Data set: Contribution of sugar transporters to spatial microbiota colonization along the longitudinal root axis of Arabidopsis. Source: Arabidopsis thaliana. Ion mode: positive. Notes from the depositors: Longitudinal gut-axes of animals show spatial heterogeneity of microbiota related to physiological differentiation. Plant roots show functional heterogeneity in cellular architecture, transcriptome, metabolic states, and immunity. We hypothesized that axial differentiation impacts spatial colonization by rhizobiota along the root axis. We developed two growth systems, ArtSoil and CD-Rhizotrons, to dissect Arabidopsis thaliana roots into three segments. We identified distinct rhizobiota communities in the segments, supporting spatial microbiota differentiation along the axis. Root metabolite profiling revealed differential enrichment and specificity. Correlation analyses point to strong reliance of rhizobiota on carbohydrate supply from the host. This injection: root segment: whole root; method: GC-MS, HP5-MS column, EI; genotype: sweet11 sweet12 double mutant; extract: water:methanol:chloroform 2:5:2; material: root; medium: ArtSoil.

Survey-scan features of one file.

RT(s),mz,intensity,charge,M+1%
1198,461.0,3.0e3,1,34
1198,417.0,2.8e3,1,30
1198,270.1,4.6e3,-,-
1199,197.0,1.3e4,1,21
1200,284.1,6.0e3,-,-
1200,285.1,2.4e3,-,-
1201,97.0,4.0e3,-,-
1201,98.1,3.2e3,-,-
1201,84.0,2.2e3,-,-
1201,201.1,1.0e4,-,-
1201,313.2,7.0e3,1,33
1201,111.1,5.2e3,-,-
1201,83.0,5.0e3,-,-
1201,247.1,4.1e3,-,-
1201,71.1,3.9e3,-,-
1201,159.0,3.5e3,-,-
1201,95.1,3.3e3,-,-
1201,139.0,3.0e3,-,-
1201,70.0,3.0e3,-,-
1201,112.1,2.8e3,-,-
1201,469.3,2.2e3,1,32
1201,297.2,2.2e3,-,-
1201,329.2,5.6e3,1,35
1201,213.1,4.6e3,1,24
1201,145.0,4.6e3,-,-
1201,202.1,2.6e3,-,-
1206,170.1,2.3e3,-,-
1206,131.1,1.2e4,-,-
1206,329.3,8.9e3,1,32
1206,213.1,5.8e3,-,-
1206,145.0,5.4e3,-,-
1206,97.1,5.2e3,-,-
1206,98.1,5.0e3,-,-
1206,159.1,4.9e3,-,-
1206,143.0,4.3e3,-,-
1206,231.1,3.7e3,-,-
1206,82.1,3.0e3,-,-
1206,228.1,2.7e3,-,-
1206,171.0,2.5e3,-,-
1206,215.1,2.4e3,-,-
1206,201.1,1.3e4,1,21
1206,313.2,1.1e4,1,29
1206,111.1,8.9e3,-,-
1206,117.0,8.0e3,-,-
1206,83.1,6.7e3,-,-
1206,247.1,4.8e3,1,24
1206,112.1,4.2e3,-,-
1206,229.1,4.2e3,-,-
1206,156.0,4.2e3,-,-
1206,169.1,4.0e3,-,-
1206,113.1,3.8e3,-,-
1206,70.1,3.7e3,-,-
1206,246.1,3.7e3,-,-
1206,139.0,3.6e3,-,-
1206,172.0,3.6e3,-,-
1206,91.0,3.4e3,-,-
1206,81.0,3.3e3,-,-
1206,297.2,3.3e3,1,27
1206,157.0,3.2e3,-,-
1206,71.1,6.0e3,-,-
1206,85.1,5.1e3,-,-
1206,95.0,4.9e3,-,-
1206,132.0,4.7e3,-,-
1206,469.4,3.8e3,1,37
1206,109.1,3.6e3,-,-
1206,84.0,3.3e3,-,-
1206,123.0,2.4e3,-,-
1207,99.1,3.3e3,-,-
1207,173.0,2.9e3,-,-
1207,367.3,2.5e3,1,29
1207,148.0,1.9e4,-,-
1207,185.1,6.7e3,1,21
1207,296.2,2.5e3,-,-
1207,386.2,3.0e3,1,37
1209,197.0,2.3e3,-,-
1219,221.0,4.0e3,-,-
1220,295.0,2.3e3,-,-
1226,356.1,2.9e3,-,-
1228,399.3,2.2e3,1,25
1231,361.2,7.1e3,1,30
1231,243.0,3.1e3,-,-
1231,242.0,4.9e3,-,-
1231,314.1,4.0e3,-,-
1232,451.1,3.3e3,1,47
1232,179.0,2.3e3,-,-
1232,348.2,5.5e3,-,-
1232,349.1,2.2e3,-,-
1232,355.1,4.4e3,-,-
1232,259.1,3.7e3,-,-
1234,112.1,1.4e4,-,-
1234,70.1,1.2e4,-,-
1234,71.1,1.2e4,-,-
1234,113.1,7.3e3,1,13
1234,83.1,6.9e3,-,-
1234,98.1,5.9e3,-,-
1234,84.1,5.3e3,-,-
1234,143.1,5.0e3,-,-
1234,203.1,4.9e3,-,-
1234,97.1,4.5e3,-,-
1234,297.2,4.3e3,1,21
1234,125.0,2.7e3,-,-
1234,111.0,2.5e3,-,-
1234,82.0,2.2e3,-,-
1235,139.1,4.1e3,-,-
1235,169.0,3.4e3,-,-
1235,166.0,3.3e3,-,-
1235,315.2,3.1e3,1,29
1235,157.0,3.0e3,-,-
1235,158.1,2.7e3,-,-
1235,121.0,2.5e3,-,-
1235,184.1,2.4e3,-,-
1235,192.0,2.5e3,-,-
1235,161.0,2.2e3,-,-
1235,271.1,3.1e3,-,-
1235,116.0,2.4e3,-,-
1240,271.1,5.7e3,1,29
1240,189.0,4.3e3,-,-
1240,245.0,3.9e3,-,-
1240,451.2,2.9e3,1,44
1240,236.1,2.3e3,-,-
1240,169.1,6.1e3,1,20
1240,219.1,4.3e3,-,-
1240,243.1,4.0e3,-,-
1240,494.2,3.9e3,1,42
1240,319.1,3.5e3,-,-
1240,333.1,3.4e3,-,-
1240,160.0,2.3e3,-,-
1240,305.1,2.7e3,-,-
1243,361.2,1.2e4,-,-
1243,117.0,9.9e3,-,-
1243,129.0,7.5e3,-,-
1243,425.4,7.0e3,1,31
1243,132.0,5.6e3,-,-
1243,145.0,5.3e3,-,-
1243,363.1,2.3e3,-,-
1243,440.4,2.2e3,1,38
1243,201.1,2.2e3,-,-
1244,268.0,3.0e3,-,-
1244,267.0,9.5e3,-,-
1244,327.0,7.3e3,1,37
1244,415.0,7.1e3,-,-
1244,265.0,4.6e3,-,-
1244,297.1,4.5e3,1,28
1244,416.0,3.3e3,-,-
1244,399.0,3.3e3,1,44
1244,339.0,3.0e3,-,-
1244,489.1,2.6e3,-,-
1244,503.1,1.9e4,1,51
1244,431.1,1.7e4,1,33
1244,341.0,1.7e4,1,37
1244,369.1,1.0e4,1,39
1244,505.1,7.7e3,1,40
1244,296.1,7.3e3,-,-
1244,401.0,7.1e3,1,34
1244,325.0,4.7e3,1,35
1244,279.0,3.5e3,-,-
1244,269.0,2.8e3,-,-
1244,475.0,2.6e3,-,-
1244,461.0,2.5e3,1,45
1244,403.0,2.4e3,-,-
1244,417.0,2.2e3,1,33
1251,204.1,1.2e4,-,-
1251,361.2,7.6e3,1,36
1256,315.1,3.8e3,1,28
1256,169.0,8.3e3,1,17
1256,196.0,4.6e3,-,-
1256,243.1,4.4e3,-,-
1256,271.1,4.0e3,-,-
1256,319.1,2.3e3,-,-
1259,451.1,2.6e3,-,-
1260,361.2,9.0e3,1,36
1260,312.1,3.5e3,-,-
1260,271.0,2.2e3,-,-
1263,169.0,7.3e3,-,-
1263,257.0,2.5e3,-,-
1263,258.0,2.2e3,-,-
1263,299.1,9.7e3,1,28
1263,315.1,5.8e3,1,33
1263,352.1,3.3e3,-,-
1263,197.0,2.7e3,-,-
1263,241.1,2.2e3,-,-
1266,221.1,5.5e3,1,26
1266,295.0,2.3e3,-,-
1267,111.1,8.4e3,-,-
1267,83.1,6.8e3,-,-
1267,95.1,5.9e3,-,-
1267,112.1,4.5e3,-,-
1267,82.1,3.7e3,-,-
1267,229.1,3.5e3,-,-
1267,173.0,2.7e3,-,-
1267,170.1,2.4e3,-,-
1267,201.1,1.6e4,1,22
1267,129.0,9.9e3,-,-
1267,357.3,9.1e3,1,27
1267,117.0,8.2e3,-,-
1267,247.1,8.2e3,1,21
1267,213.1,7.2e3,1,26
1267,97.1,7.0e3,-,-
1267,71.1,7.0e3,-,-
1267,145.0,6.3e3,-,-
